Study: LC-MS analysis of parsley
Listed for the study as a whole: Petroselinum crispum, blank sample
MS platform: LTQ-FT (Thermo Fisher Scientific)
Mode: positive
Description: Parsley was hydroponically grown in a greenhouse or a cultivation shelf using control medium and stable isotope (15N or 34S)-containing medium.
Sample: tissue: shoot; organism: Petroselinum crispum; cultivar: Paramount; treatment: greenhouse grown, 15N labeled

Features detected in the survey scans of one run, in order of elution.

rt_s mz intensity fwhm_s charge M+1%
2740 356.4874 2.2e4 27 - -
2742 516.2084 9.5e4 22 1 23
2742 581.6018 6.3e4 12 - -
2742 526.2145 5.7e4 14 - -
2742 458.1661 3.3e4 15 - -
2742 566.1290 3.0e4 10 - -
2742 113.0333 3.0e4 6 - -
2742 409.2805 2.4e4 16 - -
2744 480.4831 4.2e4 26 - -
2744 736.7399 3.7e4 19 - -
2744 699.2665 2.2e4 12 - -
2747 526.2428 5.6e4 26 - -
2747 522.2918 5.5e4 10 1 29
2747 271.0601 3.1e4 8 - -
2747 697.1994 2.8e4 25 - -
2749 650.0498 4.9e4 6 - -
2749 590.1962 4.7e4 21 - -
2749 480.4758 3.7e4 8 - -
2749 736.7191 3.2e4 12 - -
2751 566.1732 6.1e4 24 1 19
2752 567.5318 2.3e4 24 - -
2752 581.6601 2.1e4 21 - -
2754 671.2565 8.5e4 19 1 26
2754 581.6403 5.9e4 25 - -
2754 1129.1899 4.6e4 26 1 61
2754 526.2484 4.5e4 11 - -
2754 613.9526 4.3e4 28 - -
2754 650.0681 4.1e4 7 - -
2754 480.4900 3.6e4 21 - -
2754 552.5592 3.2e4 41 - -
2754 690.6962 3.0e4 14 - -
2754 1133.3194 2.6e4 26 - -
2754 442.0507 2.2e4 9 - -
2758 690.6795 2.9e4 29 - -
2760 581.6245 4.6e4 14 - -
2760 526.2273 4.0e4 18 - -
2760 552.5371 2.6e4 17 - -
2762 482.2605 3.6e4 15 - -
2762 523.3489 3.1e4 12 - -
2764 484.2760 4.6e4 12 - -
2764 1381.2943 2.8e4 19 - -
2766 371.2069 6.1e4 13 - -
2766 484.2397 5.0e4 11 1 18
2766 688.2831 3.2e4 21 1 39
2766 183.0864 2.8e4 100 - -
2766 581.6164 2.5e4 14 - -
2768 475.2181 4.4e4 20 - -
2768 581.6074 3.9e4 23 - -
2768 681.1680 3.4e4 20 1 32
2770 725.1578 3.1e4 12 1 24
2770 492.2446 2.1e4 16 1 24
2771 611.2344 6.5e4 15 1 32
2771 474.2914 4.9e4 15 - -
2771 609.2187 3.9e4 17 1 28
2771 903.2219 3.3e4 14 1 35
2773 873.2113 6.5e4 14 1 43
2773 696.3611 2.9e4 12 1 36
2773 628.2612 2.9e4 17 - -
2773 740.4652 2.1e4 11 - -
2775 993.2898 1.1e5 17 1 50
2775 783.2000 6.5e4 21 1 32
2775 661.3476 4.3e4 13 1 36
2775 717.3139 3.2e4 10 1 27
2775 506.2237 2.8e4 15 1 25
2776 803.2412 3.8e4 13 1 38
2776 526.2185 3.8e4 6 - -
2776 613.9195 2.7e4 6 - -
2776 857.2726 2.4e4 12 - -
2776 771.4028 2.4e4 37 1 38
2776 552.5281 2.3e4 18 - -
2776 401.1805 2.2e4 8 - -
2778 874.2996 4.5e4 12 1 32
2778 503.1918 4.3e4 13 1 15
2779 462.2341 5.1e4 16 1 25
2779 467.2856 4.6e4 16 1 22
2779 526.2510 3.9e4 7 - -
2779 480.4910 3.1e4 11 - -
2779 677.1937 2.9e4 13 1 34
2779 606.4069 2.8e4 16 - -
2779 183.0861 2.7e4 28 - -
2781 411.1290 6.4e4 19 1 28
2781 578.3604 6.2e4 14 1 30
2781 599.3051 5.7e4 12 1 27
2781 503.3221 3.0e4 18 - -
2781 883.2533 2.9e4 11 1 40
2781 613.9507 2.9e4 22 - -
2781 736.7314 2.7e4 21 - -
2781 565.1272 2.5e4 21 - -
2781 476.2698 2.2e4 17 1 45
2781 578.3447 2.1e4 17 1 34
2783 699.2820 4.6e4 25 1 43
2783 526.2443 3.5e4 13 - -
2783 463.1241 3.5e4 15 - -
2783 650.0621 3.5e4 9 - -
2783 613.9438 3.0e4 18 - -
2783 690.6846 2.9e4 35 - -
2783 480.4852 2.3e4 15 - -
2785 497.2186 9.5e4 16 1 25
2785 504.3205 8.6e4 17 - -
2785 459.2626 6.3e4 15 - -
2785 1023.3015 5.3e4 12 1 55
2785 581.6200 4.4e4 8 - -
2785 650.0419 4.0e4 33 - -
2785 481.2447 4.0e4 12 1 26
2785 531.3020 3.0e4 17 1 29
2787 526.2272 4.4e4 14 - -
2789 183.0864 2.8e4 18 - -
2793 562.2139 6.1e4 16 1 30
2793 581.6530 2.4e4 19 - -
2795 1065.3114 3.3e4 23 1 49
2795 425.0928 3.3e4 11 1 24
2795 624.2298 2.7e4 15 1 35
2795 581.5996 2.5e4 10 - -
2795 650.0197 2.3e4 17 - -
2797 307.1025 9.0e4 13 1 11
2797 612.2506 8.5e4 13 1 26
2797 589.1922 5.8e4 15 1 30
2797 699.3813 3.9e4 19 - -
2797 933.2317 2.2e4 12 1 50
2799 903.2211 3.2e4 15 1 43
2801 770.4577 6.3e4 13 1 37
2801 650.0439 2.3e4 9 - -
2802 845.4399 5.2e4 17 1 43
2802 399.2146 3.5e4 15 1 18
2804 813.2098 9.6e4 13 1 39
2804 862.4660 3.9e4 15 1 43
2806 1261.3123 5.2e4 11 1 53
2806 705.3731 2.1e4 13 - -
2808 508.2394 4.2e4 15 1 24
2808 526.2386 3.3e4 28 - -
2808 1291.3232 2.6e4 13 1 61
2808 388.1604 2.4e4 17 - -
2808 467.2857 2.2e4 15 - -
2810 581.6324 3.6e4 26 - -
2810 613.9440 2.6e4 12 - -
2810 480.4810 2.6e4 26 - -
2814 1189.2563 7.1e4 14 1 56
2814 538.3594 3.5e4 15 - -
2814 183.0864 2.7e4 46 - -
2814 526.2588 2.7e4 32 - -
2816 595.1336 5.1e4 19 1 40
2816 581.6563 3.0e4 30 - -
2816 650.0855 2.2e4 30 - -
2818 503.3220 2.4e4 15 1 30
2818 553.2864 2.4e4 17 - -
2819 434.2026 8.3e4 30 1 18
2819 622.3838 4.9e4 14 1 28
2819 581.6425 3.6e4 30 - -
2819 650.0692 3.3e4 30 - -
2819 486.2801 2.5e4 7 - -
2821 518.3179 3.6e4 14 1 21
2821 526.2502 3.4e4 32 - -
2821 643.3312 3.2e4 14 1 26
2821 526.2304 2.5e4 9 - -
2821 690.7009 2.2e4 30 - -
2825 526.2440 3.5e4 29 - -
2825 613.9553 2.6e4 32 - -
2825 690.6903 2.3e4 28 - -
2825 594.2770 2.3e4 14 1 36
2825 632.2564 2.2e4 16 - -
2827 449.1085 2.4e4 11 - -
2828 498.2552 8.7e4 12 1 29
2828 548.3470 7.8e4 14 1 21
2828 597.1820 7.3e4 11 1 27
2828 523.3486 3.9e4 28 - -
2828 525.2710 2.9e4 14 1 54
2828 613.9710 2.2e4 36 - -
2830 510.2552 9.9e4 17 1 21
2830 339.0925 4.2e4 14 - -
2830 417.1657 3.4e4 19 1 25
2830 639.2603 3.4e4 26 - -
2830 520.2884 2.6e4 16 1 50
2830 503.2890 2.6e4 14 - -
2830 480.4918 2.1e4 28 - -
2832 535.1090 1.1e5 15 1 24
2832 669.1675 2.1e4 24 1 40
2834 581.6208 3.2e4 22 - -
2834 650.0439 2.9e4 24 - -
2834 526.2278 2.8e4 11 - -
2836 1245.3180 3.8e4 18 1 70
2836 1051.2593 3.0e4 12 1 56
2838 492.2447 4.7e4 21 1 24
2840 476.2495 6.0e4 18 1 25
2840 477.1397 2.5e4 20 1 27
2842 609.3490 2.2e4 16 1 36
2844 1215.3075 2.9e4 22 - -
2844 526.2638 2.5e4 14 - -
2846 436.2181 6.7e4 22 1 23
2846 667.2554 5.0e4 18 1 34
2846 581.6722 2.7e4 10 - -
2850 479.1189 6.2e4 25 1 23
2852 593.2812 3.4e4 15 1 37
2852 1059.2997 2.5e4 13 1 53
2854 697.1621 5.8e4 15 1 40
2854 451.0874 5.6e4 16 1 22
2854 468.1141 2.5e4 16 1 20
2854 550.3226 2.3e4 12 1 25
2855 525.3638 5.8e4 15 1 33
2855 823.2664 3.3e4 12 1 35
2857 425.2351 9.2e4 14 1 30
2857 997.3193 4.0e4 12 1 46
2857 649.4012 3.9e4 16 1 33
2857 342.2304 3.7e4 12 2 36
2857 377.1491 3.1e4 16 1 21
2857 476.2888 3.1e4 14 1 17
2857 581.6068 2.5e4 8 - -
2857 526.2182 2.4e4 10 - -
2857 650.0293 2.3e4 10 - -
2857 459.1499 2.3e4 16 1 29
2859 907.3581 1.1e5 10 1 48
2859 906.3608 2.5e4 12 - -
2860 613.9190 2.1e4 16 - -
2864 865.2204 5.4e4 13 1 53
2866 399.1652 6.5e4 18 1 21
2866 828.4640 4.2e4 15 1 33
2866 681.2710 3.8e4 15 1 39
2866 690.6733 2.8e4 21 - -
2868 737.2305 7.9e4 13 1 40
2868 569.2973 3.9e4 13 1 27
2868 650.0467 3.6e4 21 - -
2868 567.3420 3.0e4 11 1 17
2868 592.3551 2.8e4 19 1 23
2868 833.3444 2.1e4 13 - -
2870 592.3732 6.4e4 16 1 28
2870 464.2496 6.1e4 14 1 23
2870 636.3815 5.5e4 16 1 33
2870 1083.2648 3.4e4 17 1 57
2870 682.2898 2.7e4 16 1 24
2870 697.2663 2.2e4 19 1 36
2872 339.0923 2.5e4 8 - -
2874 681.1675 9.6e4 14 1 32
2874 486.2552 7.9e4 14 1 22
2874 432.1871 3.9e4 24 1 23
2874 507.1868 3.7e4 14 1 39
2874 542.2244 3.6e4 14 1 24
2876 436.2183 6.9e4 18 1 17
2876 723.1419 4.4e4 10 1 30
2876 613.9344 3.2e4 23 - -
2876 492.2448 3.1e4 16 1 17
2876 1067.3275 3.1e4 12 1 65
2876 521.3330 2.2e4 14 - -
2878 521.1299 9.3e4 12 1 24
2878 183.0865 2.9e4 69 - -
2878 130.2341 2.6e4 8 - -
2880 736.7065 3.1e4 14 - -
2882 462.2342 4.0e4 11 1 23
2885 435.2064 2.3e4 24 - -
2886 581.6368 7.8e4 19 - -
2886 650.0636 7.1e4 29 - -
2886 651.0007 2.5e4 26 3 74
2886 650.9620 2.4e4 24 3 89
2888 581.6044 8.7e4 10 - -
2888 526.2149 8.2e4 13 - -
2888 650.0238 8.0e4 12 - -
2888 480.4613 5.3e4 10 - -
2888 656.1756 5.2e4 15 - -
2888 641.3631 5.2e4 13 - -
2888 1105.0191 4.5e4 10 - -
2888 661.2649 4.0e4 14 - -
2888 480.4667 4.0e4 54 - -
2888 641.3845 4.0e4 14 - -
2888 526.2060 3.9e4 13 - -
2888 581.5936 3.8e4 13 - -
2888 442.0236 3.2e4 18 - -
2888 480.4514 3.1e4 20 - -
2888 613.9057 2.8e4 23 - -
2888 920.8604 2.7e4 17 - -
2888 650.0118 2.7e4 15 - -
2888 552.5172 2.5e4 12 - -
2888 356.4711 2.3e4 22 - -
2888 650.9442 2.1e4 26 3 118
2890 581.6123 7.4e4 36 - -
2890 526.2204 7.4e4 21 - -
2890 613.9181 6.1e4 18 - -
2890 690.6655 5.5e4 26 - -
2890 651.2443 4.0e4 23 1 43
2890 442.0297 3.8e4 28 - -
2890 651.2545 3.7e4 21 1 40
2890 552.5320 3.7e4 35 - -
2890 502.3038 2.7e4 37 - -
2890 356.4757 2.5e4 31 - -
2891 581.6287 9.9e4 22 - -
2891 526.2372 9.7e4 23 - -
2891 650.0531 9.6e4 14 1 34
2891 661.2282 7.8e4 5 - -
2891 613.9380 7.6e4 15 - -
2891 736.7172 7.2e4 5 - -
2891 480.4734 6.7e4 14 - -
2891 552.5486 5.9e4 15 - -
2891 648.0262 5.5e4 24 - -
2891 442.0376 4.3e4 24 - -
2891 409.2935 4.0e4 10 - -
2891 850.0544 3.9e4 21 - -
2891 381.0670 3.4e4 15 - -
2891 789.3402 3.2e4 37 - -
2891 502.3130 3.1e4 13 - -
2891 356.4858 2.8e4 7 - -
2891 271.0605 2.3e4 15 - -
2891 652.2137 2.2e4 15 - -
2893 646.2202 1.1e5 10 - -
2893 656.1615 1.0e5 13 1 34
2893 581.6200 9.0e4 21 - -
2893 526.2303 8.4e4 10 - -
2893 690.6785 7.4e4 14 - -
2893 1381.3103 6.4e4 30 - -
2893 552.5411 5.3e4 10 - -
2893 661.2507 5.2e4 17 - -
2893 1105.0613 5.0e4 21 - -
2893 646.2063 4.8e4 13 1 48
2893 652.1877 4.2e4 19 - -
2893 641.3480 3.8e4 14 - -
2893 650.1532 3.6e4 17 - -
2893 325.8332 3.5e4 17 - -
2893 130.4350 3.2e4 19 - -
2893 652.2020 3.1e4 16 - -
2893 1004.6025 3.1e4 12 - -
2893 356.4798 2.5e4 34 - -
2893 693.4296 2.5e4 14 - -
2893 334.8756 2.3e4 23 - -
2895 641.3767 7.8e4 12 - -
2895 661.2331 7.6e4 7 - -
2895 613.9472 6.4e4 17 - -
2895 641.3963 6.2e4 14 - -
2895 654.3124 5.8e4 24 - -
2895 480.4795 5.2e4 29 - -
2895 442.0435 3.8e4 33 - -
2895 666.4290 3.6e4 21 - -
2895 409.2990 3.4e4 24 - -
2895 442.0338 3.1e4 21 - -
2895 334.8823 3.0e4 33 - -
2895 872.4926 3.0e4 9 - -
2895 655.1057 2.8e4 22 - -
2895 789.3561 2.8e4 20 - -
2895 381.0728 2.8e4 24 - -
2895 652.2076 2.1e4 12 - -
2897 581.6500 6.9e4 7 - -
2897 526.2564 6.7e4 13 - -
2897 519.1147 5.3e4 26 - -
2897 480.4967 5.0e4 11 - -
2897 850.0802 2.9e4 29 - -
2897 409.3112 2.9e4 15 - -
2897 651.3468 2.5e4 26 1 37
2898 651.0889 4.6e4 26 1 29
2898 356.4879 2.8e4 33 - -
2898 502.3209 2.6e4 32 - -
2900 526.2436 6.9e4 17 - -
2900 463.1241 4.8e4 13 - -
2900 520.3164 2.4e4 18 - -
2900 650.9949 2.2e4 27 3 90
2902 650.0361 7.2e4 11 - -
2902 1381.2750 5.9e4 12 - -
2902 613.9280 5.4e4 36 - -
2902 480.4598 5.1e4 6 - -
2902 637.4043 3.3e4 16 - -
2902 789.3255 2.9e4 9 - -
2902 409.2840 2.8e4 35 - -
2902 409.2880 2.7e4 48 - -
2902 381.0605 2.7e4 29 - -
2902 334.8705 2.6e4 7 - -
2902 381.0626 2.2e4 14 - -
2904 652.3926 2.9e4 15 1 44
2906 608.3340 6.9e4 16 1 30
2906 463.1247 6.7e4 10 - -
2906 462.2345 6.5e4 16 1 23
2906 523.3490 5.4e4 14 - -
2906 690.6748 4.8e4 20 - -
2906 552.5439 4.1e4 16 - -
2906 680.4083 3.3e4 16 - -
2906 611.3686 3.0e4 12 - -
2907 636.4008 1.1e5 14 - -
2907 581.6402 5.6e4 16 - -
2907 629.2987 4.5e4 14 1 17
2907 613.9546 4.0e4 29 - -
2907 636.3825 2.9e4 14 - -
2909 652.3943 3.1e4 9 1 40
2909 613.3242 2.9e4 12 - -
2912 787.3627 2.7e4 14 - -
2914 613.9485 3.9e4 13 - -
2916 548.2351 9.9e4 18 1 25
2916 643.2167 3.2e4 15 - -
2916 523.3487 2.6e4 14 - -
2918 526.2243 5.4e4 10 - -
2918 613.9243 4.2e4 10 - -
2920 535.1093 5.2e4 14 1 32
2920 581.5954 3.7e4 6 - -
2920 650.0176 3.3e4 10 - -
2920 613.9032 2.6e4 12 - -
2920 552.5157 2.2e4 13 - -
2922 754.4818 8.6e4 13 1 43
2922 682.1251 3.4e4 22 - -
2922 721.1988 2.9e4 15 1 30
2924 710.4554 2.9e4 15 1 32
2924 136.2365 2.1e4 8 - -
2926 557.1512 2.7e4 15 - -
2928 526.2390 4.2e4 11 - -
2928 613.9426 3.1e4 7 - -
2928 136.2366 2.7e4 5 - -
2930 463.1243 7.3e4 17 - -
2930 183.0859 2.7e4 37 - -
2930 492.2449 2.3e4 24 - -
